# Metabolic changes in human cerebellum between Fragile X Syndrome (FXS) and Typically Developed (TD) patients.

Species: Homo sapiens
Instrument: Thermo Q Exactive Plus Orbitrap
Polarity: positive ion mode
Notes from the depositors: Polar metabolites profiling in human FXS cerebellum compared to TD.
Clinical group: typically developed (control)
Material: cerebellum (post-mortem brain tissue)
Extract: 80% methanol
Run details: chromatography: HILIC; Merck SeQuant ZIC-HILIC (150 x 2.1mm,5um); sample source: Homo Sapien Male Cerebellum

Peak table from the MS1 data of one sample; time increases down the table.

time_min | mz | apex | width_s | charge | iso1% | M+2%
4.86 | 178.006 | 5.0e4 | 12 | - | - | -
4.86 | 193.095 | 4.9e4 | 15 | - | - | -
4.86 | 113.035 | 3.9e4 | 10 | - | - | -
4.86 | 345.087 | 3.1e4 | 16 | - | - | -
4.86 | 216.123 | 3.0e4 | 19 | - | - | -
4.86 | 199.011 | 2.9e4 | 70 | - | - | -
4.86 | 423.182 | 2.8e4 | 23 | - | - | -
4.86 | 156.102 | 2.6e4 | 12 | - | - | -
4.86 | 152.107 | 2.1e4 | 12 | - | - | -
4.86 | 212.164 | 2.1e4 | 19 | - | - | -
4.88 | 180.032 | 8.0e4 | 12 | - | - | -
4.88 | 113.103 | 3.4e4 | 12 | - | - | -
4.88 | 120.102 | 3.0e4 | 39 | - | - | -
4.88 | 97.084 | 2.5e4 | 36 | - | - | -
4.88 | 286.212 | 2.0e4 | 7 | - | - | -
4.91 | 158.081 | 1.6e5 | 19 | - | - | -
4.91 | 200.128 | 8.4e4 | 32 | - | - | -
4.91 | 150.027 | 4.5e4 | 23 | - | - | -
4.91 | 100.051 | 2.2e4 | 25 | - | - | -
4.93 | 136.087 | 3.2e4 | 15 | - | - | -
4.93 | 180.159 | 2.9e4 | 7 | - | - | -
4.93 | 436.239 | 2.0e4 | 7 | - | - | -
4.96 | 208.064 | 1.1e5 | 20 | - | - | -
4.96 | 302.124 | 5.9e4 | 12 | - | - | -
4.96 | 126.066 | 3.9e4 | 20 | - | - | -
4.96 | 97.040 | 2.0e4 | 19 | - | - | -
4.96 | 112.100 | 1.9e4 | 7 | - | - | -
4.98 | 206.067 | 3.6e4 | 140 | - | - | -
4.98 | 208.133 | 3.5e4 | 33 | - | - | -
4.98 | 162.907 | 3.5e4 | 79 | - | - | -
4.98 | 307.948 | 3.1e4 | 36 | - | - | -
4.98 | 234.185 | 2.8e4 | 22 | - | - | -
4.98 | 156.158 | 2.6e4 | 13 | - | - | -
4.98 | 173.165 | 2.3e4 | 17 | - | - | -
5.00 | 215.158 | 7.7e4 | 122 | - | - | -
5.00 | 276.180 | 3.0e4 | 10 | - | - | -
5.00 | 96.064 | 2.7e4 | 123 | - | - | -
5.03 | 353.207 | 3.8e4 | 215 | - | - | -
5.03 | 108.081 | 3.3e4 | 20 | - | - | -
5.03 | 211.169 | 3.2e4 | 9 | - | - | -
